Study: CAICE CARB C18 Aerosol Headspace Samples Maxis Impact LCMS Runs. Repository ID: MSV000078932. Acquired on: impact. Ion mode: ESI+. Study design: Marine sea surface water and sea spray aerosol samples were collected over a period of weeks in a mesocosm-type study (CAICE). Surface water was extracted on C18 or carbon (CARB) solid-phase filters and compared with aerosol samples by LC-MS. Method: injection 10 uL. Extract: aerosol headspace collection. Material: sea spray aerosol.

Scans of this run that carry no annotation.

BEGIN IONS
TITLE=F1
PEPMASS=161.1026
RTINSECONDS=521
132.0700 100
145.0776 74
131.0599 71
146.0857 48
121.0872 19
119.0601 16
147.0938 14
101.0013 13
127.9062 11
90.1209 11
END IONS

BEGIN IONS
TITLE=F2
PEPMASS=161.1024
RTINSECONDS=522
132.0685 100
145.0772 48
131.0594 48
146.0829 30
119.0615 14
133.0728 12
134.0668 10
78.0648 8
129.9814 6
104.0527 6
END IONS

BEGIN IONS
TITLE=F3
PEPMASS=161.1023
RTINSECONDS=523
132.0689 100
131.0606 35
145.0775 26
146.0824 20
133.0702 16
119.0608 6
134.0807 6
144.0839 6
148.1173 6
130.9809 6
END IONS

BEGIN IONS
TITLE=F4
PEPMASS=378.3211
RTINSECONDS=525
129.9854 100
286.2033 86
198.8214 74
248.2238 72
147.0544 71
211.9897 68
104.9923 63
248.1956 62
228.8839 61
211.1423 59
END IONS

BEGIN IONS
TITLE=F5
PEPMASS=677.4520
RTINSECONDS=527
186.9987 100
268.9967 71
378.3252 70
378.3586 51
269.9985 50
186.9005 50
342.8669 50
320.8446 47
347.2590 44
348.8915 44
END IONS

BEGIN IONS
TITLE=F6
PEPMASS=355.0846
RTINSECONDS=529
227.0265 100
237.0224 51
239.0200 49
229.0211 36
257.0722 23
104.9903 20
228.0234 20
255.0591 18
186.9846 15
165.0982 13
END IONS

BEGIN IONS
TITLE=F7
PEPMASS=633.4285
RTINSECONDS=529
302.8219 100
200.8619 96
468.9969 94
518.1354 94
389.3080 93
553.2625 89
179.1180 87
434.8579 87
461.7685 87
186.9955 83
END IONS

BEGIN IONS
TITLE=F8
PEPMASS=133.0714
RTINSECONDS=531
92.0471 100
131.0589 75
118.0510 56
91.0368 43
93.0497 39
129.8588 29
128.9697 26
63.0876 25
98.9688 21
93.0286 21
END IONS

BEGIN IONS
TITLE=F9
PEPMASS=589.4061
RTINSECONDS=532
587.5485 100
465.0588 28
104.9910 23
262.9844 22
282.9724 19
458.3050 19
284.7850 17
586.4216 17
229.9104 17
295.1806 17
END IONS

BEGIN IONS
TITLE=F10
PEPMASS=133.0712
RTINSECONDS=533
92.0497 100
131.0587 79
118.0529 48
93.0513 40
121.0837 29
119.0528 26
58.0855 24
45.0185 23
80.0666 22
85.0846 22
END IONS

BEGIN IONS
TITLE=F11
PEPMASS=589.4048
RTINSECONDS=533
587.5544 100
426.8671 34
182.9443 33
488.5244 32
264.9155 30
465.0545 28
304.9708 27
228.9800 26
587.4540 25
282.9694 25
END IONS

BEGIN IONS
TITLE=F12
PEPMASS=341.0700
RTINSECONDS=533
227.0248 100
213.0062 71
237.0210 55
215.0125 47
223.0105 37
225.0063 37
229.0214 37
209.0161 26
239.0199 25
196.9414 21
END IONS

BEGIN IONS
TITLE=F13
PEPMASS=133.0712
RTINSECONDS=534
131.0619 100
92.0473 49
118.0526 40
93.0510 22
104.0418 16
118.0871 15
48.9633 15
88.0170 13
91.0370 13
83.8982 13
END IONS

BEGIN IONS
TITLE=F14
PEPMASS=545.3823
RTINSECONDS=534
543.1432 100
456.5324 86
149.0215 83
465.2285 81
284.8292 79
535.8666 77
186.9985 76
470.3984 71
542.2241 70
222.8974 69
END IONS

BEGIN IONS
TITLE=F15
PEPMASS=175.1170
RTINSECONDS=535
132.0682 100
131.0600 33
145.0768 17
119.0592 10
133.0716 7
146.0804 7
159.0909 5
160.1025 3
END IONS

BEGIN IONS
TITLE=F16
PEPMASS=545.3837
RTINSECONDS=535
323.9332 100
203.1118 95
299.2057 92
175.1140 88
282.9092 88
543.1271 83
323.0962 82
271.9657 80
157.0803 78
472.1422 77
END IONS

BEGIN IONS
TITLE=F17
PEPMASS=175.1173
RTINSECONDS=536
132.0684 100
131.0609 19
145.0760 18
133.0720 10
119.0592 9
146.0829 8
END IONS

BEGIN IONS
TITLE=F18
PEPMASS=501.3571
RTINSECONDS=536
187.0000 100
133.0830 72
228.9858 68
147.0901 65
398.0315 62
423.7580 62
482.7218 62
187.0363 59
464.1132 59
182.9710 57
END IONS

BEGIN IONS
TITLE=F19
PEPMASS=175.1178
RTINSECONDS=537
132.0680 100
131.0606 27
133.0707 12
145.0765 12
146.0831 5
119.0603 4
END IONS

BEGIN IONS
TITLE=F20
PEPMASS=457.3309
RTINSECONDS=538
186.9967 100
376.3132 43
128.9539 42
269.0025 42
339.9528 38
129.9898 37
378.3334 37
244.0334 36
455.7203 36
193.8030 32
END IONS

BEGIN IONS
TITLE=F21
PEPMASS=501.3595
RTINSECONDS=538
499.3294 100
343.6587 79
131.0923 75
186.9913 74
187.9430 68
211.9923 67
490.0722 65
268.9634 64
341.2961 64
254.9897 63
END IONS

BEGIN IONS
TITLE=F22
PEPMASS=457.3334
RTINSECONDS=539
104.9978 100
151.9659 80
375.1418 70
293.9967 67
227.1481 65
294.3207 64
415.6879 64
215.1165 61
372.1589 59
186.9902 58
END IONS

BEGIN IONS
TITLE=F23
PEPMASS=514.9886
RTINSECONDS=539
186.9945 100
104.9914 36
184.8801 23
269.0004 22
164.9170 17
128.9557 16
266.8971 13
187.9910 13
87.9610 12
302.9633 12
END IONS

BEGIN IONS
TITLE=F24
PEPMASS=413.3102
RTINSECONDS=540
255.0593 100
119.0593 86
369.1230 84
104.9923 83
297.0461 75
256.0651 72
231.1457 70
128.1627 65
372.1513 64
232.1778 62
END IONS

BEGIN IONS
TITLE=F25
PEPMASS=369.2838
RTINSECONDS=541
213.0109 100
255.0550 87
257.0463 59
223.0085 55
215.0098 50
227.0246 47
265.0585 44
224.9992 44
243.0476 42
237.0127 40
END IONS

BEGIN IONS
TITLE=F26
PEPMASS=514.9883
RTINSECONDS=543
186.9980 100
184.8947 39
104.9914 35
269.0000 25
68.0353 16
162.9946 14
187.9897 13
270.0064 12
189.0518 11
119.0551 11
END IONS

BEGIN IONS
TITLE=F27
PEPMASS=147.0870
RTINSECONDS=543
132.0681 100
131.0608 39
133.0714 10
119.0598 9
104.0451 4
END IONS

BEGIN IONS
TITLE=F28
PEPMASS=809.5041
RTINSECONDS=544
147.0933 100
148.0900 19
186.9972 15
617.8404 13
268.9932 12
346.3705 11
123.0767 11
313.9436 10
97.9882 10
776.0010 10
END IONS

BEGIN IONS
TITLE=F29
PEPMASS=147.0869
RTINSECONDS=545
132.0683 100
131.0611 40
119.0598 10
133.0709 6
END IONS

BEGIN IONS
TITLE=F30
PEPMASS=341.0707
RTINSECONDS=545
227.0243 100
229.0195 60
215.0084 53
213.0118 52
225.0037 37
223.0047 36
237.0222 29
251.0452 21
239.0282 21
131.0590 20
END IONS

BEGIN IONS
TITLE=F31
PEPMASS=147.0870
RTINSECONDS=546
132.0683 100
131.0606 41
133.0715 10
119.0600 8
END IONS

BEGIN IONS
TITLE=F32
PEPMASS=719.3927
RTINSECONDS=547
441.2294 100
228.9797 91
151.0286 76
475.2892 71
717.2094 69
129.9881 68
415.9072 68
371.1587 67
652.8595 67
392.8323 65
END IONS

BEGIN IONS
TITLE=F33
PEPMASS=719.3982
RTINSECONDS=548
228.9825 100
269.0009 83
556.8378 54
246.9470 52
368.9435 49
393.0764 49
517.4663 46
161.0884 45
271.0027 45
451.8322 45
END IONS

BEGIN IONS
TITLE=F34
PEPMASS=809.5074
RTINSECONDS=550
147.0917 100
148.0972 30
293.9933 14
453.1732 12
132.0652 9
569.8837 7
642.7617 7
643.3920 7
492.9208 7
198.9839 7
END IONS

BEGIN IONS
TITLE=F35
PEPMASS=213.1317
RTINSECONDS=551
183.0844 100
156.0816 82
211.1196 77
122.0939 62
197.1036 59
132.0713 57
180.1019 56
110.1390 54
120.0816 54
131.0562 54
END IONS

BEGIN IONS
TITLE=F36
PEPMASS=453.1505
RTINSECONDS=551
371.1660 100
372.1679 21
186.9839 12
389.1696 11
243.9813 11
213.0162 10
104.9893 10
175.1172 9
391.1886 9
159.0833 9
END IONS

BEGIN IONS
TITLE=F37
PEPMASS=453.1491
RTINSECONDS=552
371.1660 100
372.1657 30
104.9893 17
373.1583 16
390.1821 12
413.0007 10
389.1874 10
234.8370 10
259.8554 10
312.3041 10
END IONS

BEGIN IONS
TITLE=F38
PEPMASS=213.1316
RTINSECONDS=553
122.0924 100
197.1147 77
133.0754 63
181.0872 59
120.0868 58
211.0974 58
118.0613 57
196.1005 55
107.0739 54
144.0746 49
END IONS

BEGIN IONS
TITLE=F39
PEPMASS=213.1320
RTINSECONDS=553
122.0939 100
181.0815 80
120.0787 72
198.1080 68
211.0961 61
123.0943 59
211.1266 55
199.1298 50
94.0693 45
201.1519 43
END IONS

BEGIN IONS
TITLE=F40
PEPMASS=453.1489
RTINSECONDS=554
371.1632 100
372.1721 27
184.8958 20
368.3517 19
370.3276 14
250.8844 14
248.0075 13
307.1591 12
268.9931 11
104.9953 11
END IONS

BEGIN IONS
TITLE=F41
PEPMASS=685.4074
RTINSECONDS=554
186.9977 100
184.8834 94
683.4561 45
492.3957 36
369.3372 35
427.1837 32
268.9998 30
372.1667 30
562.3796 30
266.9001 30
END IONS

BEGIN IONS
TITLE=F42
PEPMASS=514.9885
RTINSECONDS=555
186.9955 100
104.9914 50
184.8927 34
147.0924 26
269.0023 23
246.1914 14
251.1457 12
329.1366 12
148.0907 12
323.1929 11
END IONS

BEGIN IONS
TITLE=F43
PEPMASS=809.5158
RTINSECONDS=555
147.0930 100
148.0981 21
131.0593 9
269.0160 9
244.9511 8
132.0663 7
561.9084 7
105.9880 7
259.1600 6
293.9856 6
END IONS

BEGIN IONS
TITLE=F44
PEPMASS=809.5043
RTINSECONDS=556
147.0918 100
148.0928 19
268.9979 11
132.0723 9
131.0627 8
565.2986 8
765.9802 8
167.0618 7
378.0948 7
133.0719 7
END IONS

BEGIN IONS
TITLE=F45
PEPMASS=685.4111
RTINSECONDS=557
371.1716 100
683.4207 79
211.9958 63
486.1854 60
230.9345 59
675.7753 58
184.8890 54
292.9548 53
225.9841 52
270.0088 52
END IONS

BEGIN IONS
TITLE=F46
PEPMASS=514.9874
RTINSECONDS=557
186.9960 100
268.9997 57
104.9913 29
266.9022 27
452.1247 16
346.7819 15
176.0445 15
356.0941 15
184.9945 14
512.2916 14
END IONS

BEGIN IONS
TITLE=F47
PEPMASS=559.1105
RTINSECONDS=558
366.4156 100
518.3384 100
287.0023 93
147.0905 90
301.2008 90
325.2841 88
414.0518 86
267.9961 84
145.1003 83
228.9852 81
END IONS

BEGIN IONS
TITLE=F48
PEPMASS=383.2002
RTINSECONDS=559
301.2139 100
255.0606 26
229.0268 22
257.0493 20
255.0562 19
239.0285 18
237.0199 18
302.2088 17
227.0233 16
256.0410 15
END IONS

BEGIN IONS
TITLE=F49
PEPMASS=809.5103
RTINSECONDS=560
147.0919 100
148.0946 15
132.0676 10
88.0935 3
END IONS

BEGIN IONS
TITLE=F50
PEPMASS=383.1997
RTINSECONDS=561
301.2127 100
302.2132 47
227.0245 26
239.0160 15
257.0540 14
303.2197 14
267.0529 12
255.1293 12
104.9931 11
228.0292 11
END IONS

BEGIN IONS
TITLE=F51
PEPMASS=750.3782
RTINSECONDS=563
709.3787 100
711.3754 51
710.3756 31
712.3877 21
267.1832 9
501.3459 8
441.3189 8
713.3732 8
393.1441 7
709.4875 7
END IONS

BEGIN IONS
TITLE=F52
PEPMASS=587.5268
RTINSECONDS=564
175.0377 100
406.3630 55
537.2067 53
133.0740 52
544.2122 50
547.0038 49
176.0389 48
227.8920 44
182.9819 43
205.1575 43
END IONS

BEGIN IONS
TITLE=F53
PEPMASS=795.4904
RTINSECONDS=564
133.0760 100
342.0207 13
226.8815 12
228.9921 12
469.0104 11
184.8863 11
213.9631 10
246.9157 10
343.1691 10
130.1583 10
END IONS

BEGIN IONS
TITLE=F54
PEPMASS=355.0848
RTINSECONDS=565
227.0254 100
237.0209 64
229.0250 31
255.0672 28
62.9582 14
229.0583 14
196.9805 14
144.1174 12
238.0237 12
202.9787 12
END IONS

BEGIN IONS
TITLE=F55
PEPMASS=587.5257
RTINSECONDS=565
104.9905 100
224.8850 60
543.1413 58
184.8887 51
545.3633 50
129.9905 48
373.1648 45
294.9966 43
306.2710 43
529.8849 43
END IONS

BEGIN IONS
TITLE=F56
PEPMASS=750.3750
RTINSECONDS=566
709.3842 100
710.3798 80
711.3808 67
712.3826 33
693.3864 14
419.0233 13
230.7740 13
341.0431 13
480.8717 13
269.9986 12
END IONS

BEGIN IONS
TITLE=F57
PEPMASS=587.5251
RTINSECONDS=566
544.1555 100
301.2010 85
562.1677 85
181.0290 81
280.1035 78
284.7991 78
511.1351 76
517.7518 75
445.8250 72
294.0047 70
END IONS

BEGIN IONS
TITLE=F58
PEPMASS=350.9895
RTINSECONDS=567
186.9962 100
104.9916 70
184.8898 43
175.1221 18
269.0019 17
185.8852 16
161.1365 13
107.9647 12
188.9972 12
186.8923 11
END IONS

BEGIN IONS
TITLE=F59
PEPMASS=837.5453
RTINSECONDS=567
175.1246 100
176.1309 11
548.8775 11
186.9947 11
348.9030 11
132.0689 10
644.0434 10
676.3952 10
488.8502 9
700.8267 9
END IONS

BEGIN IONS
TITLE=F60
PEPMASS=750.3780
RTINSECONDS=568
709.3795 100
711.3871 71
710.3862 58
712.3821 22
270.0151 14
692.3293 12
694.3513 12
692.7480 12
725.8361 12
468.9720 12
END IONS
